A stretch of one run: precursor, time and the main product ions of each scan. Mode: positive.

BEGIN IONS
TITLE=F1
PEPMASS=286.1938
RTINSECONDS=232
84.0766 12
145.0546 12
146.0611 25
147.0650 32
158.0592 27
159.0693 53
160.0791 16
162.0567 41
168.0797 17
172.0777 62
173.0826 14
174.0554 12
175.0659 63
176.0667 46
183.0681 46
184.0723 100
185.0793 29
186.0756 15
189.0748 21
196.0727 17
198.0926 81
199.1000 18
200.0865 20
202.0904 16
212.1099 20
214.1220 20
269.1749 15
270.1909 14
END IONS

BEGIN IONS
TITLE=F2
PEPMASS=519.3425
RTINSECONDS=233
159.0646 5
162.0562 3
258.1525 30
258.8800 2
260.1640 100
261.1662 12
262.1706 13
290.0902 4
323.1712 6
519.3354 3
END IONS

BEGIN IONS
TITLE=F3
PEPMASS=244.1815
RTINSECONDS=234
120.0485 2
130.0644 7
131.0111 2
132.0857 2
145.0547 7
146.0544 2
158.0608 5
159.0681 100
160.0716 11
161.0728 4
162.0666 2
172.0761 40
173.0826 9
175.0648 4
184.0773 29
185.0811 11
186.0623 17
187.0616 2
188.0746 4
199.1084 2
212.1098 2
214.1223 4
214.9999 2
242.1575 12
END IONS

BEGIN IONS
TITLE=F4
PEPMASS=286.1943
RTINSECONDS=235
120.0450 31
145.0499 20
146.0574 24
158.0550 48
159.0699 88
160.0713 26
172.0761 32
173.0845 35
174.0627 19
175.0638 100
176.0696 38
180.0844 24
183.0709 15
184.0772 99
185.0767 21
186.0826 18
188.0660 19
189.0751 19
196.0087 14
196.7680 13
198.0913 66
199.0981 17
202.0784 13
212.1054 17
213.1068 16
240.1335 35
241.8359 12
254.1509 13
END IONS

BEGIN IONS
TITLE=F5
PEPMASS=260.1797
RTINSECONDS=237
116.0511 2
118.0680 2
130.0643 4
133.0532 3
144.0457 4
146.0608 17
147.0672 25
148.0700 2
158.0628 13
159.0691 64
160.0725 5
162.0569 15
163.0606 3
172.0759 21
173.0838 5
175.0645 100
176.0696 16
186.0919 24
187.0942 5
188.0710 14
189.0803 3
190.0861 4
200.1049 5
202.0880 2
214.1276 3
228.1312 2
242.1562 2
258.1572 4
END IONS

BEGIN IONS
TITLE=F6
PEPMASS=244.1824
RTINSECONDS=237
115.0559 2
116.0562 3
117.0746 3
130.0643 8
146.0527 3
154.0758 2
158.0650 9
159.0692 100
160.0731 23
161.0856 3
163.0443 3
172.0772 79
173.0823 19
174.0518 2
175.0705 3
178.0655 3
184.0730 5
186.0588 16
187.0645 3
188.0719 3
205.0520 3
242.1537 2
END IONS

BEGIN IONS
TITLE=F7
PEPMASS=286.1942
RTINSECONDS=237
117.0608 12
130.0643 9
145.0469 9
146.0586 9
158.0615 39
159.0672 100
160.0800 20
161.0807 9
162.0541 10
171.0725 9
172.0764 47
175.0603 76
183.0663 11
184.0789 58
185.0800 28
186.0626 70
187.0993 14
188.0725 20
189.0749 9
196.0799 12
197.0808 8
198.0947 51
201.0789 10
202.0863 22
212.1045 13
226.1191 14
238.9402 9
240.1437 10
END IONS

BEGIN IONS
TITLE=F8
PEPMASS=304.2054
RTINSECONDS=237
130.0666 3
158.0619 8
159.0718 23
160.0750 6
172.0735 8
173.0827 5
174.0568 4
175.0647 4
176.0717 12
183.0775 4
184.0776 5
185.0905 5
186.0599 5
189.0661 5
198.0903 8
199.0813 5
212.1122 5
226.1310 3
284.2039 5
286.1800 100
287.1866 14
288.1828 3
302.1628 4
END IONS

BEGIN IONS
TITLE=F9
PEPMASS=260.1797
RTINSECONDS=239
120.0459 4
130.0653 7
144.0440 7
146.0606 17
147.0684 20
158.0609 16
159.0690 100
160.0710 15
162.0561 34
163.0562 3
172.0759 34
173.0800 5
175.0638 99
176.0680 16
177.0674 2
184.0765 3
186.0909 42
187.0929 4
188.0721 21
189.0749 5
200.1060 8
202.0890 4
214.1219 5
242.1573 4
END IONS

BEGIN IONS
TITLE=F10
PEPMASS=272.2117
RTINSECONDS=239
130.0807 3
131.0693 3
154.0643 4
156.0962 4
158.0600 4
159.0680 97
160.0691 7
162.0610 3
168.0850 7
170.0641 5
172.0751 52
173.0854 8
174.0619 3
175.0692 18
176.0679 3
177.0462 3
183.0711 9
184.0756 59
185.0808 28
186.0877 28
188.0628 10
198.0906 10
199.0969 11
200.0717 4
202.0872 7
207.2298 3
230.1743 5
270.1851 100
END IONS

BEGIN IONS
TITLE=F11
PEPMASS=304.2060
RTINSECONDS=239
109.1049 6
130.0642 9
146.0619 4
159.0673 18
160.0710 13
162.0528 10
170.0604 5
172.0778 4
174.0483 4
175.0636 11
176.0723 16
177.0378 6
184.0796 17
185.0820 10
186.0893 8
187.0556 7
188.0735 4
196.0798 6
198.0923 16
199.0922 8
200.0717 4
201.0827 3
202.0827 5
212.9205 4
231.1424 6
284.1975 7
286.1823 100
287.1826 29
END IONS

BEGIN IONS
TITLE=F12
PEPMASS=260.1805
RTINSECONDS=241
116.0503 2
120.0459 2
130.0674 5
133.0524 2
144.0465 5
146.0606 7
147.0687 10
158.0602 18
159.0697 100
160.0721 15
162.0565 20
163.0591 3
172.0768 29
173.0827 7
174.0630 2
175.0642 45
176.0683 9
184.0737 2
186.0930 35
187.0936 5
188.0731 9
189.0777 2
200.1071 3
214.1238 6
242.1556 3
END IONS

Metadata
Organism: Pseudomonas aeruginosa
MS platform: microTOF LC
Extract: ethyl acetate/methanol
Strain: PA14
Genotype: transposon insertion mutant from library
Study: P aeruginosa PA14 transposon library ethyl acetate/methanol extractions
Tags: proteomics
